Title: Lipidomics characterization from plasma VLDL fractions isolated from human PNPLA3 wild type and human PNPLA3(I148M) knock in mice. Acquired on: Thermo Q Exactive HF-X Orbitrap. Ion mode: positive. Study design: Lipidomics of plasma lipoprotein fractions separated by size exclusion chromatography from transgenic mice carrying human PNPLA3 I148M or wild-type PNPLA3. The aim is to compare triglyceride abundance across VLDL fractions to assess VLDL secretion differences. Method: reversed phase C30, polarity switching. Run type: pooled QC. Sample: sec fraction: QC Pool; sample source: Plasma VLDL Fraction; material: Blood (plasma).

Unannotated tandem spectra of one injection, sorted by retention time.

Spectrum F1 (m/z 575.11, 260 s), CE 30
m=54.10;h=138 m=63.28;h=168 m=64.86;h=162 m=68.75;h=154 m=71.71;h=158 m=73.74;h=180
m=74.71;h=141 m=88.00;h=161 m=95.77;h=151 m=103.59;h=155 m=114.12;h=133 m=115.15;h=153
m=117.77;h=151 m=134.97;h=144 m=148.47;h=149 m=183.45;h=154 m=220.85;h=278 m=220.86;h=999
m=220.87;h=197 m=265.42;h=170 m=274.51;h=149 m=301.49;h=326

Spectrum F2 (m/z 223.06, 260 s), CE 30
m=53.76;h=222 m=60.60;h=193 m=63.87;h=221 m=64.59;h=242 m=65.35;h=220 m=66.97;h=234
m=67.56;h=224 m=68.05;h=243 m=70.92;h=270 m=80.59;h=260 m=100.29;h=227 m=183.36;h=224
m=205.72;h=308 m=221.26;h=457 m=221.27;h=999

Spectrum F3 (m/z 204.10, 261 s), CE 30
m=57.91;h=692 m=62.41;h=668 m=62.58;h=750 m=62.58;h=701 m=65.59;h=861 m=70.58;h=999
m=80.14;h=819 m=101.86;h=835 m=114.36;h=813 m=154.43;h=759 m=203.82;h=756

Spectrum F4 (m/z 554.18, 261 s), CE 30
m=61.17;h=384 m=62.89;h=368 m=62.95;h=418 m=65.28;h=413 m=84.41;h=386 m=88.40;h=491
m=94.54;h=409 m=114.18;h=505 m=128.17;h=440 m=204.02;h=457 m=225.58;h=569 m=225.59;h=999
m=235.67;h=468 m=323.26;h=459 m=421.72;h=557

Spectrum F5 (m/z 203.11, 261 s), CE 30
m=61.16;h=545 m=61.62;h=561 m=65.20;h=508 m=65.38;h=857 m=68.07;h=999 m=70.89;h=731
m=70.91;h=683 m=77.09;h=627 m=77.25;h=713 m=78.23;h=636 m=85.02;h=630 m=85.60;h=619
m=88.00;h=679 m=109.31;h=676 m=110.20;h=680 m=124.65;h=746 m=132.77;h=627 m=200.27;h=616

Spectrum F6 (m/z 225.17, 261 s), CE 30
m=65.32;h=406 m=65.33;h=358 m=73.99;h=439 m=84.54;h=362 m=170.07;h=362 m=178.64;h=385
m=202.78;h=404 m=221.88;h=790 m=221.89;h=999

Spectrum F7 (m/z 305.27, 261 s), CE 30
m=54.54;h=268 m=61.25;h=293 m=65.96;h=266 m=68.66;h=247 m=68.68;h=284 m=75.81;h=271
m=98.08;h=267 m=117.24;h=301 m=148.44;h=313 m=155.30;h=300 m=195.64;h=267 m=220.46;h=299
m=223.22;h=999 m=225.08;h=332 m=252.25;h=306 m=298.67;h=304 m=301.48;h=310 m=301.50;h=396

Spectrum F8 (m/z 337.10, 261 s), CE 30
m=62.79;h=221 m=65.35;h=370 m=65.41;h=234 m=65.41;h=211 m=68.02;h=295 m=68.05;h=257
m=68.10;h=317 m=74.03;h=331 m=77.25;h=314 m=78.34;h=228 m=89.04;h=222 m=109.15;h=226
m=212.86;h=280 m=222.39;h=999 m=289.76;h=251 m=304.63;h=262

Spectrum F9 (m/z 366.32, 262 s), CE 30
m=51.36;h=201 m=52.21;h=178 m=64.10;h=198 m=65.42;h=192 m=68.22;h=194 m=71.02;h=192
m=88.36;h=174 m=100.10;h=164 m=103.66;h=202 m=113.33;h=219 m=123.54;h=173 m=136.38;h=220
m=143.52;h=181 m=145.90;h=213 m=154.16;h=207 m=208.93;h=199 m=215.45;h=179 m=220.83;h=999
m=220.84;h=545 m=301.48;h=276 m=354.92;h=211

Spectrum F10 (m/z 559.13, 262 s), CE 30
m=64.09;h=486 m=65.42;h=575 m=65.49;h=483 m=68.12;h=564 m=72.49;h=511 m=74.04;h=655
m=78.18;h=454 m=80.60;h=470 m=80.77;h=502 m=84.34;h=509 m=84.37;h=502 m=97.17;h=542
m=108.41;h=519 m=133.36;h=538 m=224.40;h=649 m=224.41;h=999 m=260.49;h=521 m=308.61;h=495
m=548.74;h=501

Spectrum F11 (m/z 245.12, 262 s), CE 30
m=65.47;h=188 m=65.53;h=195 m=68.11;h=210 m=68.21;h=200 m=68.23;h=184 m=74.79;h=178
m=74.90;h=177 m=80.41;h=189 m=81.74;h=167 m=92.86;h=192 m=97.95;h=158 m=101.86;h=165
m=115.43;h=182 m=158.74;h=163 m=194.32;h=168 m=198.78;h=178 m=221.16;h=237 m=221.17;h=999
m=222.66;h=158

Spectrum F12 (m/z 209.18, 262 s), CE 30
m=59.72;h=728 m=62.79;h=693 m=62.92;h=626 m=62.94;h=999 m=65.42;h=821 m=68.05;h=657
m=68.07;h=979 m=68.12;h=952 m=68.16;h=777 m=68.18;h=773 m=73.93;h=710 m=77.37;h=921
m=83.66;h=697 m=92.79;h=794 m=97.78;h=733 m=120.34;h=702 m=136.47;h=729 m=150.03;h=751
m=153.58;h=709 m=170.57;h=695 m=172.64;h=689 m=174.59;h=807

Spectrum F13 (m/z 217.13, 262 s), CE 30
m=60.46;h=588 m=62.97;h=612 m=65.03;h=619 m=65.39;h=622 m=65.40;h=571 m=68.09;h=735
m=77.26;h=999 m=88.46;h=664 m=92.72;h=722 m=102.07;h=636 m=102.13;h=617 m=112.65;h=572
m=148.35;h=636

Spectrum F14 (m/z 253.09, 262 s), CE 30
m=51.22;h=292 m=56.71;h=299 m=62.91;h=370 m=63.00;h=344 m=65.32;h=334 m=71.03;h=328
m=74.07;h=316 m=77.34;h=365 m=80.80;h=297 m=85.19;h=351 m=102.07;h=311 m=107.54;h=316
m=130.34;h=290 m=145.86;h=291 m=158.94;h=311 m=181.85;h=294 m=209.08;h=363 m=221.56;h=916
m=221.58;h=999 m=228.66;h=303 m=242.56;h=385

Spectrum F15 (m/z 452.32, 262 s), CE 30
m=62.76;h=356 m=66.69;h=312 m=69.41;h=359 m=73.83;h=370 m=80.73;h=341 m=88.41;h=299
m=88.44;h=308 m=116.59;h=371 m=209.22;h=332 m=216.34;h=403 m=224.92;h=999 m=238.08;h=319
m=243.35;h=348 m=263.34;h=342 m=269.78;h=317 m=338.93;h=407 m=442.93;h=407

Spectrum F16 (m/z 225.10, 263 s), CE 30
m=60.36;h=214 m=63.29;h=267 m=63.36;h=238 m=64.28;h=227 m=68.02;h=249 m=73.76;h=260
m=76.33;h=290 m=77.09;h=246 m=102.09;h=231 m=102.10;h=257 m=133.11;h=294 m=165.80;h=290
m=221.02;h=999 m=221.03;h=992

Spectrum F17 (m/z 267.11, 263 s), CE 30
m=56.95;h=427 m=62.80;h=520 m=65.36;h=448 m=68.08;h=512 m=107.00;h=523 m=113.11;h=498
m=148.84;h=445 m=153.54;h=541 m=163.07;h=619 m=211.98;h=577 m=225.65;h=999 m=225.87;h=576
m=235.79;h=502

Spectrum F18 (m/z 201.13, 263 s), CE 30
m=53.74;h=576 m=54.54;h=646 m=56.12;h=751 m=56.73;h=668 m=62.85;h=642 m=62.92;h=579
m=65.36;h=697 m=67.92;h=661 m=68.03;h=805 m=77.15;h=770 m=79.37;h=764 m=85.26;h=804
m=86.59;h=624 m=99.00;h=635 m=102.10;h=999 m=103.63;h=725 m=152.19;h=804 m=152.33;h=619
m=155.84;h=696 m=169.47;h=712

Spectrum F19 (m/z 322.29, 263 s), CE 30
m=50.61;h=377 m=52.84;h=389 m=54.05;h=410 m=56.74;h=416 m=60.22;h=379 m=65.26;h=462
m=65.32;h=405 m=65.36;h=403 m=67.91;h=469 m=77.15;h=443 m=97.07;h=439 m=99.16;h=506
m=103.19;h=455 m=109.93;h=404 m=119.17;h=456 m=146.53;h=437 m=212.56;h=467 m=225.62;h=999
m=276.46;h=561 m=293.39;h=455

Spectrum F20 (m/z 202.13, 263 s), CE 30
m=52.11;h=721 m=62.87;h=649 m=63.02;h=760 m=63.58;h=778 m=65.35;h=770 m=73.93;h=778
m=79.00;h=727 m=81.73;h=703 m=102.10;h=999 m=124.09;h=792 m=133.42;h=716 m=154.31;h=790
m=157.11;h=741 m=164.61;h=683

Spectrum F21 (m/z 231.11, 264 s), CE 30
m=51.03;h=315 m=56.50;h=363 m=58.71;h=392 m=61.51;h=329 m=62.82;h=349 m=62.86;h=356
m=62.98;h=294 m=65.41;h=388 m=68.06;h=482 m=74.00;h=419 m=81.85;h=341 m=84.26;h=418
m=88.66;h=330 m=106.00;h=400 m=110.71;h=344 m=118.74;h=450 m=145.38;h=360 m=153.53;h=337
m=158.10;h=395 m=167.22;h=362 m=188.96;h=348 m=198.59;h=474 m=199.90;h=348 m=213.32;h=440
m=217.71;h=417 m=224.83;h=376 m=224.84;h=999

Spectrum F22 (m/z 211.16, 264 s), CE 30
m=52.20;h=840 m=52.40;h=821 m=54.64;h=999 m=58.34;h=817 m=68.22;h=865 m=77.17;h=867
m=92.79;h=965 m=111.13;h=832 m=164.13;h=952 m=172.67;h=819

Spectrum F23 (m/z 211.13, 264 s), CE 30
m=53.57;h=812 m=57.05;h=811 m=62.72;h=999 m=62.78;h=895 m=62.88;h=816 m=62.93;h=801
m=65.25;h=762 m=65.26;h=895 m=65.32;h=937 m=66.09;h=778 m=67.95;h=944 m=70.81;h=973
m=77.03;h=815 m=88.29;h=926 m=106.83;h=959 m=108.57;h=838 m=114.58;h=971 m=134.62;h=909
m=136.31;h=842 m=170.75;h=895 m=180.25;h=873 m=198.88;h=972 m=205.01;h=870

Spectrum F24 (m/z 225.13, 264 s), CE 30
m=51.57;h=717 m=54.75;h=713 m=55.86;h=928 m=60.90;h=999 m=68.49;h=820 m=68.58;h=744
m=94.94;h=811 m=96.90;h=771 m=99.14;h=776 m=120.27;h=805 m=124.27;h=861 m=125.14;h=987
m=154.38;h=731 m=157.07;h=815 m=215.07;h=869 m=224.92;h=997

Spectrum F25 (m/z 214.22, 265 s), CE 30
m=52.91;h=690 m=52.91;h=738 m=54.57;h=851 m=56.58;h=695 m=62.81;h=717 m=67.15;h=790
m=68.02;h=999 m=73.76;h=845 m=78.06;h=858 m=92.37;h=755 m=96.71;h=793 m=102.00;h=838
m=102.09;h=963 m=139.77;h=700 m=148.92;h=736

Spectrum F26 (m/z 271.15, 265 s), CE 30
m=57.43;h=163 m=62.82;h=150 m=65.37;h=152 m=65.48;h=200 m=70.99;h=172 m=71.04;h=201
m=71.24;h=155 m=74.04;h=170 m=93.54;h=151 m=107.07;h=151 m=108.49;h=149 m=109.24;h=153
m=112.27;h=142 m=115.84;h=140 m=170.23;h=170 m=202.81;h=151 m=218.00;h=206 m=221.45;h=999
m=224.86;h=194 m=248.85;h=148

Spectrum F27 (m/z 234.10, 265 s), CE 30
m=55.59;h=167 m=62.90;h=150 m=65.41;h=129 m=77.15;h=146 m=77.25;h=142 m=81.85;h=157
m=84.90;h=148 m=92.15;h=160 m=96.95;h=143 m=98.32;h=155 m=110.59;h=139 m=111.55;h=149
m=146.00;h=128 m=183.05;h=145 m=195.23;h=142 m=220.77;h=999 m=220.79;h=253 m=224.32;h=147
m=230.14;h=151 m=230.78;h=140 m=232.09;h=155

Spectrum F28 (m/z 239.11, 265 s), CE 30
m=51.74;h=563 m=52.15;h=612 m=56.08;h=651 m=62.77;h=632 m=70.88;h=672 m=73.93;h=716
m=74.79;h=714 m=84.33;h=797 m=84.38;h=645 m=84.92;h=660 m=90.57;h=599 m=103.66;h=643
m=115.98;h=635 m=117.53;h=606 m=133.31;h=686 m=156.35;h=756 m=177.12;h=637 m=188.64;h=641
m=195.89;h=620 m=200.39;h=599 m=208.22;h=674 m=225.14;h=914 m=225.15;h=999

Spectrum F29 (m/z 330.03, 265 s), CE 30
m=51.07;h=326 m=53.86;h=265 m=54.00;h=306 m=57.11;h=353 m=68.87;h=341 m=74.64;h=338
m=77.05;h=302 m=77.73;h=297 m=131.68;h=338 m=137.42;h=293 m=162.58;h=317 m=222.85;h=999
m=301.49;h=299

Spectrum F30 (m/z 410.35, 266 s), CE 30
m=52.33;h=574 m=55.87;h=574 m=58.21;h=607 m=59.52;h=580 m=59.52;h=595 m=60.35;h=619
m=65.08;h=659 m=76.98;h=704 m=80.76;h=617 m=102.01;h=694 m=102.77;h=771 m=115.24;h=686
m=120.69;h=717 m=162.76;h=657 m=198.07;h=704 m=215.47;h=599 m=222.08;h=614 m=301.48;h=993
m=301.50;h=999 m=324.36;h=722 m=385.94;h=608
